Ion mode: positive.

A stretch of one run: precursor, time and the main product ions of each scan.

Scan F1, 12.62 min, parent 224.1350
strong (>30%): 91.0521 93.0719 121.0663 165.0550
medium (5-30%): 79.0544 80.0552 90.9767 91.0658 95.0483 103.0559 105.0438 116.9799 118.0452 119.0553 120.0529 121.0751 132.9675 139.0459 139.9173 148.9662 150.0256 155.9881 161.9675 163.0362 163.0759 165.0729 166.0589 169.0072 175.1335 177.9569 178.9895 179.9819 182.0231 200.9660 205.9839 219.8739

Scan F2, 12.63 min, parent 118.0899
strong (>30%): 87.0972 89.9938 107.0110 111.9861 113.9673 113.9859

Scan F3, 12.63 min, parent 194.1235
strong (>30%): 105.0700 107.0498 133.0702 135.0448 194.1229
medium (5-30%): 79.0530 95.0498 103.0545 105.0030 114.0562 121.0327 125.0023 132.9622 134.0588 134.8238 135.1653 136.0472 139.0423 188.9307 192.1328
weak (<5%): 134.9785 135.9460 170.9411 190.9911

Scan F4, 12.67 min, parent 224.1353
strong (>30%): 91.0545 93.0689 121.0658 165.0550
medium (5-30%): 79.0536 89.0336 92.0546 92.0619 103.0747 105.0456 109.1083 117.0709 117.9438 120.0512 122.0690 149.0222 155.9919 161.9694 163.0446 177.9567 188.0051 188.9760 207.0795 211.0837 221.0104 222.1201
weak (<5%): 93.0280 93.0590 96.0809 121.1473 150.9852 159.9728 185.9516 195.0874 199.9993 201.0051

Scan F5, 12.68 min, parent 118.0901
strong (>30%): 118.0876
medium (5-30%): 76.9346 83.9292 90.9067 93.9353 105.0344 109.0284 113.9630

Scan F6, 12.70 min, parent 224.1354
strong (>30%): 91.0549 93.0702 121.0644 165.0550
medium (5-30%): 77.0380 79.0571 94.0728 107.0838 116.9706 118.0652 119.0493 119.9673 121.0787 122.0689 128.1072 132.9618 133.9808 135.9710 136.9545 140.9914 149.0241 155.9747 155.9833 156.9724 156.9954 161.9703 166.0609 177.9669 183.0675 199.1840 200.9726 202.9762 206.0828 209.0137 209.8866 222.1634

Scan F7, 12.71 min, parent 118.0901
strong (>30%): 118.0875
medium (5-30%): 76.9335 110.9566 115.9638
weak (<5%): 112.8593

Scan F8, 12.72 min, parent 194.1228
strong (>30%): 105.0699 107.0502 133.0644 135.0432
medium (5-30%): 84.9392 98.0415 101.9417 102.9504 103.0545 106.0721 108.0555 115.0803 118.9434 131.0503 132.9604 134.0730 136.0495 137.9704 138.0765 143.9698 151.0718 158.9753 169.9558 172.9726 172.9887 184.9614 187.9589 194.1264
weak (<5%): 89.0538 131.9298 145.9344 184.9760

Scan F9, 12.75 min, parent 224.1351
strong (>30%): 91.0547 93.0706 103.0540 121.0641 165.0576
medium (5-30%): 79.0579 90.0403 93.0856 93.0974 94.0733 95.0886 97.0648 102.0437 103.0700 119.0486 120.0512 142.9833 155.9728 158.9753 159.9709 161.9675 163.0486 165.0780 165.9760 166.0559 176.0139 177.9710 178.1446 183.0013 187.9610 196.9993 198.9788 200.9704 204.9548 211.8695 220.9808

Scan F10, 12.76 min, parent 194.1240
strong (>30%): 107.0486 135.0448 135.0579
medium (5-30%): 105.0689 105.0783 106.9952 111.0404 119.9036 129.0741 133.0637 134.0730 135.0686 136.0442 136.0567 138.0675 139.0423 172.9726 172.9823 175.0059 190.9593 192.1404
weak (<5%): 77.0367 107.0031 107.1187 116.9716 125.9436 128.9298 143.9716 150.0424 152.9933 165.0190

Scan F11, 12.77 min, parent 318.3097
strong (>30%): 88.0742 102.0546 107.9951 111.0404 118.0818 129.0567 133.1016 152.0593 160.1142 179.8835 199.9409 202.8977 205.8763 215.8904 217.9013 218.8944 221.1925 222.8804 222.9252 224.9397 225.9442 229.8938 234.9651 235.9305 239.2528 246.9019 251.7798 252.9544 255.9139 263.2586 265.9330 265.9729 274.8588 289.9087 300.3024 307.8258

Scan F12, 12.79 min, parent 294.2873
strong (>30%): 176.9921 218.9113 243.1232 247.9680 265.9792
medium (5-30%): 81.0678 86.0588 93.9041 104.9826 120.0378 122.0318 131.9984 133.9738 140.9877 160.9734 180.9733 184.0755 190.1036 192.9870 201.8916 209.8777 211.9163 213.9088 216.8631 219.9398 228.8945 245.9479 248.0458 249.8912 250.8770 253.9439 263.9720 264.9204 271.9328 288.9243 294.2910
